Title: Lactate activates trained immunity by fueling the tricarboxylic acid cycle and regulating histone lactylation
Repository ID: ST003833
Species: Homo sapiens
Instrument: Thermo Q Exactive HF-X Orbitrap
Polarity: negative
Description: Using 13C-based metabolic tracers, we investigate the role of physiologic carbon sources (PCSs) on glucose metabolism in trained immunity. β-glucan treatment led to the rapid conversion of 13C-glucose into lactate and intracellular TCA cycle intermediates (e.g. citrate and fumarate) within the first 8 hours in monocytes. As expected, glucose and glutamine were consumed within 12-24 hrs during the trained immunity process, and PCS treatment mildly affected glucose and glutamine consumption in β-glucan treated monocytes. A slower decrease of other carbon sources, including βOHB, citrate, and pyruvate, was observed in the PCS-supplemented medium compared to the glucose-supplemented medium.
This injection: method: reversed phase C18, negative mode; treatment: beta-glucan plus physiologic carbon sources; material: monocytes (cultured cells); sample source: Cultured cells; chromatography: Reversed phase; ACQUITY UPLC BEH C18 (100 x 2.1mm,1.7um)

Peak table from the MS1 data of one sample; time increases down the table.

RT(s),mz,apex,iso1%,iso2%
640,133.051,1.0e4,-,-
641,377.291,1.7e4,-,-
641,377.259,6.9e4,-,-
641,835.535,3.9e4,-,-
641,421.299,2.1e4,21,-
641,746.515,1.5e4,-,-
641,753.568,1.2e4,29,-
642,377.261,5.5e4,-,-
642,377.288,4.1e4,-,-
642,331.267,2.2e4,-,-
642,391.277,1.4e4,-,-
642,494.325,4.6e4,25,-
643,443.247,4.5e4,22,-
643,836.541,1.1e4,-,-
643,377.314,1.1e4,-,-
643,403.306,1.1e5,24,-
643,345.283,1.2e4,-,-
643,393.278,1.1e4,33,-
644,490.330,2.5e4,-,-
645,407.295,8.9e4,28,-
645,688.591,4.8e4,-,-
645,297.280,1.3e4,-,-
645,493.355,1.2e4,-,-
645,582.378,1.9e4,43,-
645,391.274,1.8e4,-,-
645,692.622,1.5e4,-,-
646,145.051,2.4e4,-,-
646,953.542,1.1e4,43,-
647,892.611,1.5e5,59,20
647,689.595,2.2e4,36,-
647,960.599,1.5e4,65,-
647,383.295,6.1e4,24,-
649,790.600,8.8e4,50,15
649,393.294,5.0e4,-,-
649,840.617,2.4e4,-,-
649,391.274,1.9e4,-,-
649,295.182,1.0e4,-,-
650,769.506,8.6e4,49,14
650,681.511,5.3e4,48,33
650,616.366,2.8e4,59,-
650,695.526,2.3e4,51,-
650,135.031,1.5e4,-,-
650,309.171,9.7e3,-,-
650,800.563,1.5e5,55,16
650,117.019,3.5e4,-,-
650,678.563,2.6e4,45,34
650,101.934,2.4e4,-,-
650,726.546,1.8e4,-,-
650,173.082,1.6e4,-,-
650,821.536,1.4e4,52,-
650,481.330,1.2e4,-,-
650,708.530,1.1e4,50,-
650,440.223,1.1e4,-,-
650,165.019,1.1e4,-,-
650,321.280,1.1e4,-,-
650,99.009,1.0e4,-,-
651,100.934,2.3e5,-,-
651,168.949,1.6e5,-,-
651,115.921,1.6e5,-,-
651,381.260,1.4e5,17,35
651,130.944,6.8e4,-,-
651,723.597,4.2e4,53,-
651,376.927,4.0e4,25,-
651,125.001,2.6e4,-,-
651,265.148,2.3e4,-,-
651,725.515,2.2e4,37,-
651,727.530,1.9e4,38,-
651,383.189,1.9e4,-,-
651,187.942,1.7e4,-,-
651,94.990,1.6e4,-,-
651,124.007,1.6e4,-,-
651,297.153,1.4e4,-,-
651,328.168,1.1e4,-,-
651,713.551,1.1e4,-,-
651,98.939,1.0e4,-,-
651,722.601,1.0e4,-,-
651,329.270,1.0e5,19,-
651,351.252,1.0e5,19,-
651,629.556,7.4e4,47,10
651,768.559,7.1e4,47,14
651,70.817,6.2e4,-,-
651,641.574,4.4e4,37,-
651,311.168,3.6e4,21,-
651,325.184,3.4e4,22,-
651,122.907,2.3e4,-,-
651,70.818,2.0e4,-,-
651,144.924,2.0e4,-,-
651,116.921,1.8e4,-,-
651,567.536,1.7e4,-,-
651,116.929,1.7e4,-,-
651,166.970,1.6e4,-,-
651,470.197,1.6e4,-,-
651,269.131,1.3e4,-,-
651,71.068,1.2e4,-,-
651,419.239,1.1e4,-,-
651,650.459,1.0e4,-,-
651,140.978,1.0e4,-,-
651,295.183,9.9e3,-,-
652,739.513,1.8e4,35,-
652,99.926,1.8e4,-,-
652,773.537,1.3e4,-,-
652,145.051,3.3e4,-,-
652,760.532,2.1e4,42,-
653,179.035,1.1e4,-,-
654,818.535,2.4e4,-,-
654,841.621,1.2e4,-,-
654,872.568,1.1e4,59,-
655,804.579,1.5e5,54,14
656,923.509,4.4e4,46,15
656,461.249,2.5e4,47,-
656,391.304,1.5e4,-,-
656,359.295,1.9e5,23,-
656,111.020,4.6e4,-,-
656,854.596,1.4e4,-,-
656,819.538,1.4e4,39,-
657,738.510,4.2e4,-,-
658,655.572,2.2e4,47,-
658,77.321,2.9e4,-,-
658,377.267,2.6e4,24,-
658,77.322,9.9e3,-,-
659,355.285,3.3e4,25,-
659,83.396,2.0e4,-,-
659,485.249,1.8e4,49,-
659,971.509,2.3e4,56,-
659,145.051,2.3e4,-,-
660,134.895,1.1e4,-,-
660,860.547,1.7e4,-,-
661,391.303,1.2e4,-,-
662,788.527,2.2e5,47,-
662,826.563,2.0e5,54,-
662,857.615,1.1e5,-,-
662,838.602,3.8e4,60,-
662,779.563,1.8e4,-,-
662,303.798,1.1e4,-,-
663,810.532,3.2e4,-,-
663,861.553,3.0e4,-,-
663,135.031,1.5e4,-,-
663,924.598,1.3e4,-,-
664,856.612,2.0e5,-,-
664,858.618,3.0e4,24,-
664,894.551,1.2e4,58,-
665,828.569,3.1e4,21,-
665,88.064,1.3e4,-,-
665,923.509,1.2e5,47,14
665,461.249,5.2e4,46,-
665,608.526,3.7e4,43,-
665,811.535,1.8e4,39,-
665,391.276,1.7e4,-,-
665,862.557,1.5e4,38,-
665,610.544,9.8e3,46,-
666,730.550,2.3e4,-,-
666,303.801,9.5e3,-,-
667,145.051,1.7e4,-,-
667,297.280,1.4e4,30,-
668,729.546,4.8e4,-,-
668,876.580,4.0e4,53,-
668,881.523,3.7e4,52,20
668,971.510,2.7e4,59,19
668,391.283,1.8e4,-,-
668,485.249,1.5e4,47,-
668,857.679,1.0e4,-,-
668,757.486,1.8e4,-,-
671,335.295,8.2e4,23,-
671,393.295,3.0e4,-,-
671,87.840,3.0e4,-,-
671,385.311,1.2e4,34,-
672,776.564,8.9e4,46,-
672,640.867,1.7e4,52,-
672,87.952,1.0e4,-,-
674,297.280,5.1e4,16,-
675,882.618,8.1e4,-,-
675,465.304,2.3e4,23,-
675,640.365,2.2e4,-,-
675,806.501,1.6e4,54,-
675,923.509,1.1e5,48,14
675,461.249,4.3e4,57,-
676,778.570,1.2e4,-,-
676,303.798,1.1e4,-,-
677,111.020,4.5e4,-,-
679,97.848,1.0e4,-,-
680,865.620,3.2e4,-,-
680,145.051,2.6e4,-,-
680,97.624,1.6e4,-,-
681,323.295,3.2e4,22,-
681,492.345,2.4e4,-,-
681,857.523,7.3e4,55,19
681,883.620,1.6e4,-,-
682,793.506,3.8e4,52,-
682,781.562,2.2e4,28,-
683,780.558,4.0e4,-,-
683,946.584,3.4e4,-,-
683,949.603,1.7e4,-,-
684,303.798,1.2e4,-,-
684,802.564,1.5e5,44,-
684,864.617,6.1e4,-,-
684,135.031,1.6e4,-,-
686,591.356,9.6e3,-,-
686,100.934,5.4e4,-,-
686,346.177,3.1e4,14,-
686,947.587,2.1e4,-,-
686,669.511,1.4e4,-,-
686,866.623,1.2e4,-,-
687,221.947,1.4e4,-,-
687,870.551,1.4e4,46,-
688,361.311,1.1e4,-,-
688,361.163,2.5e4,27,-
689,100.934,7.5e4,-,-
690,705.555,1.3e5,50,9
690,764.528,1.1e5,52,-
690,236.105,7.7e4,-,-
690,492.362,7.3e4,-,-
690,580.495,6.6e4,34,6
690,760.496,3.5e4,46,-
690,773.538,3.0e4,-,-
690,145.051,3.0e4,-,-
690,719.570,1.7e4,43,-
690,663.507,1.4e4,45,-
690,570.466,1.3e4,26,-
690,483.281,1.2e4,-,-
690,907.538,1.0e4,-,-
690,569.337,1.0e4,-,-
690,72.288,1.0e4,-,-
690,694.540,9.9e3,-,-
690,220.147,9.5e3,-,-
691,948.600,2.6e4,-,-
691,645.534,1.7e4,-,-
691,771.501,4.9e4,50,-
691,834.508,1.8e4,68,-
691,718.563,1.4e4,-,-
692,642.541,2.3e4,56,-
692,311.295,1.2e4,-,-
693,110.976,8.8e4,-,-
693,726.547,2.5e5,43,11
693,165.979,1.4e5,7,10
693,100.934,1.2e5,-,-
693,640.546,1.0e5,38,-
693,75.009,6.8e4,-,-
693,833.521,5.3e4,-,-
693,869.615,4.4e4,-,-
693,890.559,2.3e4,63,-
693,925.524,1.8e4,46,-
693,157.012,1.5e4,-,-
693,604.568,1.3e4,-,-
693,694.602,1.0e4,-,-
694,667.564,2.5e4,42,-
694,144.046,2.0e4,-,-
694,277.181,1.8e4,24,-
694,135.031,1.5e4,-,-
694,151.061,1.3e4,-,-
694,222.158,1.0e4,-,-
694,923.565,1.2e4,39,-
696,295.183,9.5e3,-,-
697,922.562,1.9e4,-,-
697,868.612,8.3e4,-,-
697,769.505,2.8e4,51,-
697,180.973,1.6e4,-,-
697,870.618,1.4e4,-,-
697,936.598,1.2e4,63,-
698,138.020,1.4e4,-,-
698,920.567,1.3e4,-,-
698,849.553,1.3e4,-,-
698,330.015,1.1e4,-,-
698,832.515,9.6e3,-,-
698,135.031,1.7e4,-,-
699,852.581,8.7e4,51,-
699,469.266,3.2e4,-,-
699,759.528,1.8e4,-,-
699,794.535,1.8e4,-,-
700,579.858,1.4e4,38,-
701,311.295,7.8e4,19,-
701,102.957,1.1e4,-,-
701,848.549,2.1e4,-,-
701,814.600,1.8e4,-,-
703,830.595,3.3e4,52,-
703,248.960,1.6e4,-,-
703,816.558,1.1e4,52,-
704,100.934,1.2e5,-,-
704,883.538,1.2e5,60,16
704,768.549,4.4e4,-,-
704,834.529,3.3e4,-,-
704,579.357,1.7e4,-,-
704,834.604,1.1e4,63,-
704,131.071,1.0e4,-,-
705,767.546,1.8e5,-,-
705,815.603,1.2e4,-,-
705,769.552,1.1e4,-,-
705,692.623,1.0e4,68,-
706,835.533,1.4e4,-,-
707,925.524,1.5e4,58,-
708,100.934,1.1e5,-,-
708,907.630,2.5e4,-,-
708,654.561,1.9e4,-,-
708,740.526,1.8e4,46,-
709,906.626,5.1e4,-,-
709,810.511,1.5e4,-,-
709,818.574,1.5e4,57,-
709,405.298,1.4e4,-,-
709,756.559,1.1e4,-,-
710,908.633,9.7e3,-,-
711,100.934,9.6e4,-,-
712,719.468,1.0e4,-,-
712,665.593,3.4e4,31,-
715,75.009,6.7e4,-,-
715,898.563,1.7e4,59,-
715,747.519,2.4e5,-,-
715,828.579,5.6e4,50,-
715,859.539,5.1e4,49,-
715,922.582,3.8e4,-,-
716,664.590,8.2e4,-,-
716,749.527,1.3e4,-,-
716,604.462,1.3e4,40,-
716,815.507,1.2e4,-,-
716,94.957,9.6e3,-,-
717,637.562,3.2e4,-,-
717,145.051,2.2e4,-,-
718,75.009,6.2e4,-,-
719,814.503,2.3e4,-,-
719,916.574,1.9e4,64,-
719,82.948,1.3e4,-,-
719,748.524,5.7e4,-,-
721,776.564,2.3e5,47,12
721,803.632,1.7e5,50,-
721,834.568,9.9e4,55,16
721,636.559,8.1e4,-,-
721,752.564,4.1e4,45,13
721,923.586,2.2e4,-,-
721,971.510,1.2e4,69,-
721,581.527,1.1e4,34,-
721,795.521,1.1e4,-,-
722,845.615,1.9e4,-,-
722,627.533,9.6e3,-,-
722,902.556,9.6e3,-,-
722,145.051,2.5e4,-,-
722,865.506,1.3e4,45,-
722,858.628,1.0e4,-,-
723,871.620,1.8e4,-,-
723,626.530,1.9e4,-,-
724,393.294,1.5e4,-,-
724,844.551,1.1e4,-,-
725,844.612,3.7e4,-,-
725,805.640,2.2e4,-,-
726,145.051,2.4e4,-,-
726,723.499,1.4e4,58,-
726,788.563,1.2e4,53,-
726,363.327,2.0e4,28,-
727,864.617,1.1e4,58,-
728,676.591,1.7e4,43,-
730,771.522,6.4e4,-,-
730,840.617,3.3e4,46,14
730,742.541,3.0e4,-,-
730,855.504,1.1e4,-,-
731,788.518,4.7e4,23,14
731,865.507,2.1e4,63,19
731,854.500,1.9e4,-,-
731,743.545,1.4e4,34,-
733,145.051,1.9e4,-,-
734,461.249,1.3e4,53,-
734,923.509,9.6e4,52,16
735,817.505,1.5e4,52,-
736,97.176,1.5e4,-,-
737,593.369,2.7e4,-,-
737,145.051,2.6e4,-,-
737,1010.538,1.0e4,-,-
738,733.484,1.9e5,42,-
738,942.553,4.1e4,55,17
738,111.020,5.3e4,-,-
738,617.369,5.1e4,-,-
738,151.061,1.3e4,-,-
738,145.098,1.3e4,-,-
738,191.020,1.1e4,-,-
740,592.364,8.4e4,71,-
740,735.490,2.1e4,-,-
740,616.366,1.5e5,-,-
740,153.869,2.8e4,-,-
741,145.051,2.2e4,-,-
741,836.550,1.6e4,-,-
741,864.580,1.1e4,-,-
741,155.866,1.8e4,-,-
742,865.507,1.3e4,64,-
743,640.365,2.5e4,92,-
743,616.867,1.1e5,15,-
743,351.327,2.6e4,26,-
743,806.595,1.3e5,48,14
743,265.148,1.1e4,-,-
743,329.152,1.0e4,-,-
744,145.051,2.2e4,-,-
746,393.295,1.1e4,-,-
746,231.931,3.2e4,-,-
747,817.505,2.1e4,49,-
747,641.368,1.1e4,-,-
747,110.976,1.1e5,-,-
747,187.942,2.2e4,-,-
747,311.168,1.7e4,-,-
748,96.960,5.5e4,-,-
748,145.051,2.5e4,-,-
748,830.594,1.4e5,-,-
748,110.976,1.2e5,-,-
748,722.515,9.1e4,-,-
748,683.507,3.1e4,-,-
748,874.584,1.0e4,-,-
